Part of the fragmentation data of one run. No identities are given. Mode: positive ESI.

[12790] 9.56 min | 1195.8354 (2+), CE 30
m/z 184.073   100, 645.483   17, 727.046   12, 828.551   17, 1067.466   15, 2172.077   14

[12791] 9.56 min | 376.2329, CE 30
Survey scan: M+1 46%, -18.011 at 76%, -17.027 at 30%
m/z 85.196   97, 116.344   98, 221.591   100, 235.011   100, 253.889   90, 305.675   90

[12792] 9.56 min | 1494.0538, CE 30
m/z 179.841   5, 184.073   100, 185.077   12, 334.834   5, 487.185   5, 515.585   5, 807.579   6

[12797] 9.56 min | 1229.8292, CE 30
m/z 137.022   64, 504.350   87, 505.343   55, 524.310   100, 525.315   82, 649.754   59

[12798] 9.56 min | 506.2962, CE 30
m/z 69.394   89, 84.542   83, 86.315   93, 92.056   94, 157.388   92, 353.483   100, 357.675   89

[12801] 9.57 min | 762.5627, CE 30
m/z 95.597   100, 106.680   91, 176.097   92, 204.888   93

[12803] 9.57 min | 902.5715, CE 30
m/z 156.181   92, 159.038   82, 182.128   83, 192.070   90, 431.312   86, 485.659   85, 759.286   100

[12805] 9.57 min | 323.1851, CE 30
m/z 52.886   100, 57.566   91, 86.654   97, 117.602   93, 135.127   82, 237.111   93

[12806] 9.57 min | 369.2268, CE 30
m/z 93.495   100, 247.808   96, 299.708   96, 354.086   95

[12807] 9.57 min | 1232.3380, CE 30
m/z 146.982   45, 148.851   9, 184.073   8, 208.082   8, 623.503   10, 645.483   100, 646.488   50, 769.479   37, 770.485   24, 828.546   29, 829.554   28, 948.177   8

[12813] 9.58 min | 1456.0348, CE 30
m/z 153.130   5, 184.073   100, 185.077   7, 196.954   5

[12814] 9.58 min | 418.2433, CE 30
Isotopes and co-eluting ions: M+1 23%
m/z 52.139   83, 54.410   78, 55.333   79, 66.769   100, 74.954   81, 93.352   81, 159.669   81, 172.099   77, 377.429   94

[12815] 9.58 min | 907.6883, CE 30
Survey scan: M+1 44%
m/z 184.073   100, 248.001   30, 472.665   35, 706.982   43

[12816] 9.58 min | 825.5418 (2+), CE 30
m/z 184.073   33, 188.371   22, 215.158   24, 234.596   25, 410.023   24, 504.345   78, 524.314   100, 531.361   27, 844.503   43

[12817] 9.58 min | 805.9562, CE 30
m/z 184.073   100

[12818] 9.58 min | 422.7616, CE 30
m/z 72.041   59, 143.176   60, 244.283   56, 341.179   100

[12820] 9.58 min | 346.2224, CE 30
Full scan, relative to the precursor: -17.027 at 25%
m/z 55.269   85, 56.422   88, 59.135   90, 62.180   96, 96.594   97, 109.949   99, 301.592   100

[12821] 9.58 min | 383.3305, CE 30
m/z 107.270   23, 124.657   22, 125.959   23, 262.534   22, 383.332   100

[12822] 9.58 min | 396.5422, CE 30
m/z 55.683   81, 62.166   96, 87.107   100, 91.609   87, 143.609   88, 223.181   86

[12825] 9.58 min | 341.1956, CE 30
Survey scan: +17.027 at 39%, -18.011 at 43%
m/z 51.129   90, 54.157   79, 104.082   87, 110.639   100, 139.419   84, 156.377   96

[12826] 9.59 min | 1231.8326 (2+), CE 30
m/z 173.090   7, 209.636   8, 232.850   7, 645.486   100, 646.490   42, 769.475   49, 770.488   23, 828.549   66, 829.553   28, 830.567   9, 2423.428   8

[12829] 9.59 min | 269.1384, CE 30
m/z 57.346   95, 89.445   88, 160.614   100

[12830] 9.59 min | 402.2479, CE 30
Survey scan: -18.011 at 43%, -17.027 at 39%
m/z 62.116   86, 62.538   81, 80.025   100, 104.990   91, 209.453   96, 246.077   91

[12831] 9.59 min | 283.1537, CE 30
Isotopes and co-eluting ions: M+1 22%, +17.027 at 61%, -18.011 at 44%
m/z 51.240   87, 51.244   100, 68.422   83, 75.567   90, 79.741   82, 84.400   86, 85.066   86, 127.496   86, 250.057   81

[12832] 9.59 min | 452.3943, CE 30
m/z 50.516   94, 59.409   98, 70.850   99, 90.603   88, 92.319   99, 148.740   93, 187.721   87, 187.745   92, 223.793   100, 227.244   90, 296.881   94, 378.536   91

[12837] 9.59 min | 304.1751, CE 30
m/z 56.073   100, 69.207   97, 107.409   88, 140.113   99, 147.621   80

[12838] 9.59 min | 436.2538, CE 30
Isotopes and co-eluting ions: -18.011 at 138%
m/z 84.116   51, 149.023   100, 202.177   55, 310.858   55

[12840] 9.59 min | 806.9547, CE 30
m/z 184.073   100, 185.076   3

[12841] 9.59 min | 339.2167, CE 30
m/z 59.798   90, 61.331   99, 103.622   83, 161.495   100, 273.856   87, 312.775   93

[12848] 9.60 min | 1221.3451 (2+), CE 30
m/z 173.701   6, 184.073   100, 504.348   9, 524.316   13, 605.959   7, 645.483   33, 646.492   18, 769.481   18, 770.496   10, 806.569   12, 807.560   13, 828.551   17, 829.556   18, 1106.359   6

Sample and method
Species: Caenorhabditis elegans
Instrument: Thermo Orbitrap ID-X Tribrid
Medium: NGM plates with OP50, 51 mM NaCl
Time: day 1 adult
Genotype: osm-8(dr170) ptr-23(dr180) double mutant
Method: positive mode lipidomics, C18
Material: whole worms (day 1 adults)
Sample: sample source: C.Elegans tissue
Dataset: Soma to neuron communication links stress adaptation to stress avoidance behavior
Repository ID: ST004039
